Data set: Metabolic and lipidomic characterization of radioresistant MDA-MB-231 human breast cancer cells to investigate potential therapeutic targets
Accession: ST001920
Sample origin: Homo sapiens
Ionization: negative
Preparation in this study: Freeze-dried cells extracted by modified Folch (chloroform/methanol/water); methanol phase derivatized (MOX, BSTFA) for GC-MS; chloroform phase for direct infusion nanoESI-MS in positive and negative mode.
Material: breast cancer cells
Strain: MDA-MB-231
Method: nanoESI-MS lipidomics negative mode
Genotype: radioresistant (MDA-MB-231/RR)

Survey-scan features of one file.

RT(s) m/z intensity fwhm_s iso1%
71 748.7 5.2e3 2 -
71 758.3 3.7e3 2 -
71 568.8 2.9e3 7 -
71 762.4 2.9e3 5 -
71 1062.2 2.9e3 17 -
71 538.8 6.2e3 14 -
71 582.2 5.8e3 6 -
71 558.5 5.6e3 3 -
71 805.5 3.0e3 9 -
71 831.4 2.7e3 4 -
71 590.0 5.5e3 11 -
71 790.4 4.7e3 6 -
71 556.4 4.0e3 4 -
71 551.1 3.8e3 8 -
71 786.8 6.9e3 1 -
71 536.1 6.9e3 9 -
71 774.5 3.6e3 10 -
71 746.7 3.1e3 3 -
72 511.2 3.9e3 3 -
72 806.6 3.8e3 2 -
72 831.7 2.9e3 11 -
72 640.4 2.7e3 1 -
72 539.2 6.3e3 1 -
72 587.9 5.5e3 13 -
72 759.1 4.5e3 5 -
72 773.7 3.2e3 11 -
72 835.4 2.8e3 1 -
72 582.6 6.6e3 14 -
72 560.8 6.5e3 2 -
72 592.1 5.7e3 4 -
72 749.6 3.4e3 6 -
72 591.7 3.3e3 1 -
72 633.9 2.9e3 5 -
72 609.5 5.5e3 4 -
72 719.6 4.7e3 7 -
72 551.4 3.7e3 4 -
72 590.5 3.6e3 3 -
72 888.9 2.9e3 1 -
72 579.5 2.8e3 1 -
72 568.2 6.6e3 3 -
